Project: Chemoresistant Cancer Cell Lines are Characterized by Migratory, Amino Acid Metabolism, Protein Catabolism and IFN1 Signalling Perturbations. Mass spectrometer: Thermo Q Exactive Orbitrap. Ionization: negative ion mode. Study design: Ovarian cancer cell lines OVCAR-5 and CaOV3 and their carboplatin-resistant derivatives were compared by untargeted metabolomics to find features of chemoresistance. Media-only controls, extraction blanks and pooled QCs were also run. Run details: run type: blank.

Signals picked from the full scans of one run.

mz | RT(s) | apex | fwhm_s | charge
915.7480 | 951 | 1.3e6 | 11 | -
337.3963 | 951 | 1.2e6 | 33 | -
602.3060 | 951 | 8.5e5 | 19 | -
378.8853 | 952 | 2.7e7 | 147 | -
431.8674 | 952 | 1.2e7 | 122 | 1
590.8137 | 952 | 8.6e6 | 132 | -
402.8706 | 952 | 4.3e6 | 115 | -
493.8679 | 952 | 2.5e6 | 72 | -
893.7694 | 952 | 1.9e6 | 19 | -
882.7784 | 952 | 1.8e6 | 47 | -
913.7797 | 952 | 1.2e6 | 14 | -
695.3057 | 952 | 9.5e5 | 14 | 2
505.3604 | 952 | 9.4e5 | 5 | -
144.9752 | 953 | 8.1e7 | 157 | -
1014.6699 | 953 | 8.9e6 | 116 | -
557.8406 | 953 | 5.1e6 | 91 | -
183.9837 | 953 | 4.8e6 | 71 | -
228.9549 | 953 | 4.1e6 | 184 | -
760.7512 | 953 | 3.7e6 | 65 | -
165.9731 | 953 | 3.5e6 | 56 | -
100.0014 | 953 | 3.1e6 | 71 | -
931.6920 | 953 | 2.3e6 | 102 | -
185.9711 | 953 | 1.7e6 | 52 | -
904.7612 | 953 | 1.6e6 | 39 | -
711.4318 | 953 | 1.0e6 | 25 | -
745.4363 | 953 | 1.0e6 | 6 | -
223.7979 | 953 | 8.9e5 | 22 | -
166.9571 | 954 | 4.9e7 | 195 | -
506.8311 | 954 | 4.9e7 | 147 | -
824.7238 | 954 | 4.0e7 | 124 | -
738.7580 | 954 | 8.5e6 | 95 | -
515.8495 | 954 | 6.9e6 | 95 | -
802.7406 | 954 | 5.6e6 | 100 | -
311.9299 | 954 | 4.4e6 | 41 | -
749.7598 | 954 | 3.3e6 | 62 | -
895.3669 | 954 | 1.6e6 | 5 | -
146.9795 | 954 | 1.4e6 | 36 | -
977.7517 | 954 | 1.4e6 | 4 | -
323.9051 | 954 | 1.0e6 | 36 | -
612.7953 | 955 | 5.4e7 | 133 | -
